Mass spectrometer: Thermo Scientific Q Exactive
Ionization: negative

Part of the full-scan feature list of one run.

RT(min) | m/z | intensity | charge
13.36 | 250.981 | 1.0e5 | -
13.36 | 282.057 | 8.5e4 | -
13.36 | 356.171 | 6.7e4 | -
13.38 | 216.019 | 1.9e5 | -
13.38 | 303.131 | 1.7e5 | -
13.38 | 176.009 | 1.5e5 | -
13.38 | 275.056 | 1.5e5 | -
13.38 | 190.037 | 1.3e5 | -
13.38 | 281.073 | 1.3e5 | -
13.38 | 247.990 | 1.2e5 | -
13.38 | 341.094 | 1.2e5 | -
13.38 | 158.043 | 1.1e5 | -
13.38 | 178.006 | 6.3e4 | -
13.38 | 317.129 | 6.1e4 | -
13.38 | 145.062 | 5.6e4 | -
13.38 | 275.065 | 5.0e4 | -
13.38 | 171.957 | 4.9e4 | -
13.38 | 422.113 | 4.6e4 | -
13.38 | 124.905 | 4.5e4 | -
13.38 | 183.004 | 4.5e4 | -
13.38 | 224.803 | 4.4e4 | -
13.40 | 276.040 | 2.6e5 | -
13.40 | 400.131 | 1.5e5 | -
13.40 | 335.077 | 1.3e5 | -
13.40 | 294.013 | 1.2e5 | -
13.40 | 394.114 | 1.2e5 | -
13.40 | 319.099 | 1.1e5 | -
13.40 | 398.123 | 1.0e5 | -
13.40 | 171.066 | 8.8e4 | -
13.40 | 476.117 | 8.7e4 | -
13.40 | 417.080 | 7.7e4 | -
13.40 | 316.052 | 7.7e4 | -
13.40 | 535.154 | 6.0e4 | -
13.40 | 202.033 | 5.9e4 | -
13.40 | 286.042 | 5.7e4 | -
13.40 | 302.119 | 5.5e4 | -
13.40 | 357.059 | 4.7e4 | -
13.40 | 416.096 | 4.4e4 | -
13.43 | 119.048 | 1.6e5 | -
13.43 | 149.944 | 1.3e5 | -
13.43 | 237.109 | 1.1e5 | -
13.43 | 221.030 | 9.1e4 | -
13.43 | 103.957 | 8.1e4 | -
13.43 | 425.123 | 4.7e4 | -
13.43 | 188.056 | 4.1e4 | -
13.45 | 148.906 | 6.2e4 | -
13.45 | 75.029 | 4.4e4 | -
13.48 | 127.897 | 4.4e5 | -
13.48 | 134.047 | 3.0e5 | -
13.48 | 147.946 | 2.7e5 | -
13.48 | 305.079 | 2.2e5 | -
13.48 | 249.016 | 1.3e5 | -
13.48 | 285.120 | 1.1e5 | -
13.50 | 385.131 | 1.6e5 | -
13.50 | 293.016 | 1.4e5 | -
13.50 | 338.004 | 1.3e5 | -
13.50 | 214.833 | 1.3e5 | -
13.50 | 162.068 | 1.2e5 | -
13.50 | 376.110 | 1.1e5 | -
13.50 | 350.122 | 1.1e5 | -
13.50 | 116.035 | 7.1e4 | -
13.50 | 131.071 | 6.2e4 | -
13.50 | 369.993 | 6.0e4 | -
13.50 | 349.119 | 5.6e4 | -
13.50 | 161.045 | 5.3e4 | -
13.50 | 441.193 | 4.6e4 | -
13.50 | 427.164 | 4.4e4 | -
13.50 | 293.028 | 4.1e4 | -
13.52 | 215.837 | 3.2e5 | -
13.52 | 260.062 | 9.1e4 | -
13.52 | 220.996 | 8.7e4 | 1
13.52 | 99.009 | 7.1e4 | -
13.52 | 173.957 | 5.1e4 | -
13.52 | 252.978 | 4.5e4 | -
13.55 | 246.041 | 1.3e5 | -
13.57 | 196.994 | 3.1e5 | -
13.57 | 77.015 | 2.4e5 | -
13.57 | 208.934 | 1.7e5 | -
13.57 | 160.025 | 1.6e5 | -
13.57 | 212.835 | 1.4e5 | -
13.57 | 217.836 | 1.4e5 | -
13.57 | 214.039 | 7.4e4 | -
13.57 | 203.869 | 6.6e4 | -
13.57 | 205.867 | 6.2e4 | -
13.57 | 147.030 | 5.6e4 | -
13.57 | 94.030 | 5.6e4 | -
13.57 | 332.112 | 4.4e4 | -
13.59 | 74.004 | 1.0e5 | -
13.59 | 232.924 | 7.7e4 | -
13.59 | 256.086 | 6.3e4 | -
13.59 | 182.009 | 4.7e4 | -
13.59 | 216.830 | 4.3e4 | -
13.62 | 118.092 | 4.4e5 | -
13.62 | 195.088 | 3.9e5 | -
13.62 | 210.931 | 7.4e4 | -
13.62 | 100.004 | 7.0e4 | -
13.62 | 232.014 | 5.8e4 | -
13.62 | 199.055 | 5.4e4 | -
13.67 | 286.102 | 1.2e5 | -
13.67 | 227.065 | 9.2e4 | -
